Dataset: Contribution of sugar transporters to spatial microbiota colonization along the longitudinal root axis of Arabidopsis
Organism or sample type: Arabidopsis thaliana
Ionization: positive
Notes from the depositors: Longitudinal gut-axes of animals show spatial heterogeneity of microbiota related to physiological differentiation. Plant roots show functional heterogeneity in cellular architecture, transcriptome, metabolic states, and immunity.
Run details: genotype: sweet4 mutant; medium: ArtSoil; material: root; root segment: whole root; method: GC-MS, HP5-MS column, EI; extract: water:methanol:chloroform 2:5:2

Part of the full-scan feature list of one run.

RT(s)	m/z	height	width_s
464	170.2	8.4e3	1
464	98.1	7.3e3	2
464	99.1	7.0e3	2
464	84.1	6.9e3	2
464	113.1	6.0e3	2
464	112.1	4.6e3	2
464	83.1	3.3e3	2
464	141.1	2.6e3	2
464	128.0	2.5e3	2
466	89.0	2.4e3	2
468	112.1	9.6e3	2
468	181.0	6.8e3	2
468	70.0	5.9e3	2
468	139.0	9.1e3	2
468	140.0	2.8e3	2
468	82.0	2.6e3	2
469	126.0	1.3e4	3
469	169.0	3.2e3	2
471	85.1	3.2e3	2
472	89.0	2.2e3	2
473	98.0	1.9e3	2
473	102.0	2.1e3	2
475	88.0	3.7e3	2
475	86.0	3.3e3	2
475	61.0	2.3e3	3
475	146.0	2.2e3	4
475	198.0	2.1e3	2
475	285.1	1.1e4	1
475	118.0	7.1e3	2
475	116.0	5.9e3	2
475	91.0	5.8e3	2
475	143.0	4.7e3	2
475	195.0	2.2e3	1
475	120.9	2.2e3	1
475	109.0	2.0e3	2
475	231.9	1.8e3	1
475	108.0	4.8e3	2
475	200.0	2.0e3	2
476	117.0	1.0e4	2
476	132.0	7.3e3	2
476	83.0	3.7e3	2
476	95.0	2.1e3	3
476	215.1	8.1e3	1
478	369.1	1.0e4	1
478	207.0	5.1e3	2
478	265.0	2.8e3	2
478	156.0	1.3e4	2
479	71.1	5.7e3	2
479	85.0	3.7e3	2
479	101.9	2.0e3	2
479	114.0	2.0e3	2
479	100.0	1.3e4	2
479	128.0	4.2e3	2
479	101.0	3.6e3	2
479	129.0	3.2e3	2
479	246.1	4.4e3	1
479	142.0	2.0e3	2
482	169.0	1.6e4	2
482	193.1	4.5e3	2
482	87.0	3.0e3	4
484	169.0	1.6e4	2
485	97.0	2.7e3	2
485	98.0	1.9e3	2
485	212.0	2.1e3	2
485	227.1	7.8e3	2
485	228.0	2.2e3	2
485	217.0	3.9e3	1
486	211.0	2.4e3	2
489	180.0	4.4e3	2
489	379.1	3.3e3	1
489	249.0	4.5e3	2
489	128.0	2.3e3	4
490	207.0	1.0e4	2
490	265.0	7.8e3	1
490	266.9	3.0e3	1
490	250.9	2.1e3	1
491	150.0	2.7e3	4
491	102.0	2.0e3	2
491	146.1	1.5e4	2
491	74.1	1.4e4	3
491	100.0	1.0e4	2
491	87.0	9.4e3	2
491	132.0	7.3e3	2
491	186.1	6.8e3	2
491	204.1	4.7e3	2
491	64.0	4.0e3	2
491	114.9	3.8e3	3
491	116.0	2.4e3	2
491	114.0	3.6e3	2
491	101.0	3.4e3	2
491	157.0	3.1e3	2
491	174.1	1.0e4	2
491	86.0	3.3e3	2
491	155.0	4.1e3	2
492	96.0	2.4e3	3
492	209.0	1.9e3	2
493	221.0	2.5e3	2
495	100.0	7.5e3	2
495	144.0	4.0e3	2
495	248.0	4.4e3	2
496	61.0	3.1e3	2
496	152.0	3.0e3	2
496	90.0	3.0e3	2
496	103.0	1.0e4	2
496	101.0	7.7e3	2
496	88.0	4.5e3	2
496	66.9	2.6e3	6
496	145.0	2.4e3	2
496	191.0	4.0e3	2
496	104.0	2.5e3	2
497	89.0	3.6e3	3
497	205.0	2.0e3	2
497	95.0	2.6e3	2
499	231.1	2.8e3	2
499	98.0	4.1e3	2
499	181.0	4.0e3	2
499	228.0	3.5e3	2
499	195.0	1.8e3	2
499	194.1	6.9e3	1
499	227.0	2.5e3	1
500	336.0	1.0e4	1
500	241.0	4.6e3	1
500	211.0	2.8e3	2
500	242.1	2.7e3	2
502	217.0	5.1e3	2
505	105.1	3.7e3	2
505	91.0	8.1e3	2
505	80.0	5.3e3	2
505	65.0	4.7e3	2
505	128.0	2.9e3	2
505	64.0	2.9e3	2
505	115.0	4.8e3	3
505	119.0	3.9e3	2
506	100.1	6.3e3	2
506	158.0	3.2e3	2
506	114.0	3.0e3	2
506	113.1	2.6e3	2
506	116.0	1.7e4	1
506	146.1	3.6e3	4
506	144.0	3.5e3	1
506	159.0	2.4e3	4
507	219.0	2.1e3	1
507	141.1	1.9e3	2
507	71.1	6.3e3	2
507	99.0	2.5e3	3
507	85.1	7.8e3	2
507	84.0	2.4e3	2
507	129.0	5.6e3	3
507	145.0	3.1e3	2
507	66.9	2.6e3	4
507	157.0	2.3e3	2
509	228.0	9.6e3	1
509	70.0	3.9e3	5
509	125.0	2.3e3	2
509	98.1	3.0e3	2
510	171.0	3.6e3	2
510	211.1	2.0e3	2
511	186.0	4.2e3	2
514	116.0	3.5e3	2
514	262.1	1.6e4	1
514	114.1	8.9e3	2
514	172.1	7.0e3	1
514	117.0	6.6e3	2
514	188.0	4.7e3	2
514	115.0	3.8e3	2
514	158.0	3.2e3	2
514	119.0	3.1e3	2
514	144.0	2.5e3	2
514	189.0	2.5e3	2
514	89.0	2.0e3	2
514	128.0	2.3e3	2
515	259.0	3.6e3	1
515	180.0	2.9e3	2
516	240.0	6.4e3	2
517	232.1	5.9e3	2
517	102.0	7.9e3	1
517	260.1	3.0e3	2
517	142.1	1.9e3	2
517	170.1	1.9e3	1
518	156.1	4.3e3	2
518	128.1	4.2e3	2
518	155.0	2.2e3	3
518	82.0	1.9e3	3
518	173.1	5.3e3	1
519	84.1	5.2e3	3
519	99.0	3.4e3	3
519	204.1	1.7e4	1
519	129.0	1.2e4	2
519	203.0	1.2e4	2
519	219.1	1.0e4	1
519	217.1	6.4e3	1
519	220.1	4.1e3	1
519	97.0	2.7e3	3
519	98.0	2.3e3	3
519	71.1	1.6e4	3
519	101.0	8.5e3	2
519	373.1	7.8e3	2
519	293.1	4.6e3	1
519	88.0	4.0e3	2
519	92.0	2.3e3	2
519	162.0	2.0e3	2
519	171.0	1.8e3	2
519	116.0	1.6e4	2
519	85.0	1.6e4	2
519	104.0	1.5e4	2
519	239.0	1.5e4	2
519	89.0	1.4e4	2
519	175.0	1.3e4	2
519	70.0	1.0e4	2
519	91.0	7.9e3	2
519	106.0	6.2e3	2
519	143.0	4.3e3	2
519	96.0	4.3e3	2
519	109.0	4.1e3	2
519	295.1	2.4e3	2
519	187.0	2.0e3	2
519	359.0	1.9e3	2
519	145.0	1.5e4	2
519	120.0	1.3e4	2
519	180.0	1.3e4	2
519	297.1	1.1e4	2
519	176.0	9.2e3	2
519	113.0	8.4e3	2
519	387.2	8.2e3	1
519	126.0	8.2e3	3
519	102.0	7.8e3	2
519	161.0	7.2e3	2
519	139.0	6.2e3	2
519	89.8	6.0e3	2
519	237.0	5.5e3	2
519	312.0	2.2e3	2
519	281.0	2.2e3	2
519	112.0	2.2e3	3
520	252.0	3.6e3	2
520	93.0	3.3e3	2
520	311.1	2.7e3	2
520	83.0	2.7e3	3
520	81.0	2.0e3	3
522	238.0	2.1e3	2
522	224.0	3.3e3	2
522	254.0	2.6e3	2
522	175.0	3.4e3	2
522	217.1	2.7e3	2
522	286.0	2.9e3	1
523	146.1	6.2e3	2
523	144.0	3.0e3	2
524	116.1	4.8e3	2
524	173.1	1.5e4	2
524	129.0	7.9e3	2
524	101.0	6.5e3	2
525	162.9	7.6e3	2
525	165.0	3.7e3	2
525	171.0	8.7e3	2
525	137.0	6.3e3	1
525	120.9	2.5e3	2
525	108.9	2.0e3	2
526	198.0	2.6e3	1
526	83.0	2.6e3	2
527	211.1	4.6e3	2
527	68.0	3.2e3	2
527	183.0	1.6e4	1
528	341.0	2.2e3	1
529	231.1	9.5e3	2
530	136.0	1.4e4	2
530	106.0	9.9e3	2
531	129.0	2.8e3	2
532	173.0	2.2e3	2
532	117.0	1.3e4	2
532	219.1	9.7e3	2
532	146.1	6.1e3	2
532	132.0	4.8e3	2
532	220.1	2.8e3	2
532	101.0	2.4e3	4
532	210.9	2.0e3	2
532	100.0	6.6e3	3
533	108.6	2.1e3	1
534	115.0	9.9e3	1
534	232.1	7.8e3	1
534	216.1	4.9e3	2
534	116.0	3.4e3	2
535	66.9	1.9e3	17
536	156.1	2.5e3	2
540	117.0	8.5e3	2
540	112.0	4.5e3	1
540	162.0	2.9e3	1
540	256.0	2.8e3	2
540	217.1	3.9e3	2
541	86.0	1.1e4	2
541	100.0	6.8e3	2
541	101.0	2.2e3	3
541	177.0	1.8e3	1
541	133.0	7.2e3	2
541	276.1	6.3e3	1
542	172.0	6.2e3	2
542	129.0	4.1e3	3
542	173.0	3.9e3	1
542	116.0	3.4e3	2
542	218.0	2.0e3	2
542	61.0	2.3e3	3
542	109.0	1.9e3	2
543	183.0	4.4e3	1
543	156.1	2.5e3	2
543	143.0	1.9e3	5
545	98.0	2.0e3	1
545	325.0	9.1e3	2
545	431.1	6.0e3	1
546	116.0	5.3e3	2
546	240.0	2.5e3	1
546	101.0	2.4e3	4
548	71.1	5.6e3	2
548	85.1	4.0e3	2
548	113.0	3.4e3	2
548	83.0	2.1e3	2
548	203.1	1.8e3	2
549	254.1	3.9e3	1
549	180.0	4.5e3	1
549	135.9	2.0e3	3
552	129.0	2.1e3	3
553	183.0	2.9e3	2
556	179.0	2.5e3	1
556	129.1	2.4e3	2
556	144.0	2.1e3	1
556	116.0	4.1e3	2
556	227.1	1.7e4	1
556	100.1	8.5e3	2
556	202.1	5.1e3	1
556	186.0	3.5e3	1
557	189.0	8.7e3	2
557	292.1	7.1e3	1
557	205.1	3.0e3	1
557	102.0	2.9e3	2
557	190.0	2.2e3	2
557	103.0	5.9e3	3
557	117.0	5.3e3	3
557	101.0	3.5e3	3
557	119.0	2.1e3	2
558	341.0	1.9e3	2
558	222.1	2.1e3	2
559	285.1	6.6e3	2
559	174.1	3.9e3	2
559	86.0	3.9e3	2
560	227.0	2.0e3	2
561	255.1	7.2e3	1
561	256.1	6.4e3	1
561	99.0	5.8e3	1
561	113.0	3.4e3	2
561	257.0	2.3e3	1
561	241.0	1.4e4	1
562	143.0	3.2e3	2
567	221.1	1.1e4	2
567	356.0	2.1e3	2
567	281.0	5.4e3	2
567	267.0	4.7e3	2
567	355.1	4.7e3	2
567	443.1	3.7e3	1
567	129.0	2.0e3	2
567	282.0	1.9e3	2
568	217.1	5.2e3	2
568	328.0	2.1e3	1
568	213.1	2.6e3	1
570	143.0	2.4e3	2
570	132.1	1.1e4	1
570	171.1	2.8e3	2
570	187.1	2.7e3	1
570	108.0	1.9e3	2
571	70.1	1.7e4	2
571	110.1	1.6e4	2
571	96.1	1.5e4	1
571	82.1	1.2e4	2
571	67.0	8.1e3	2
571	81.1	7.2e3	2
571	86.1	4.8e3	2
571	119.0	2.6e3	2
571	141.1	2.2e3	2
571	153.1	2.1e3	2
571	95.1	1.5e4	2
571	157.1	7.0e3	1
571	68.1	2.8e3	2
571	185.0	1.9e3	3
572	240.0	2.4e3	2
573	256.1	5.9e3	1
573	255.0	2.2e3	2
575	151.0	2.0e3	2
576	119.0	8.8e3	2
576	91.0	4.3e3	2
576	193.0	1.1e4	2
576	203.1	5.8e3	2
576	146.1	4.8e3	2
576	86.0	3.0e3	2
576	61.0	2.3e3	2
576	216.1	1.5e4	1
576	117.0	1.4e4	1
576	132.0	1.2e4	2
576	114.1	1.1e4	1
576	101.1	1.1e4	2
576	103.0	8.8e3	2
576	190.1	7.8e3	1
576	115.1	6.5e3	2
576	174.0	6.1e3	2
576	102.0	4.8e3	1
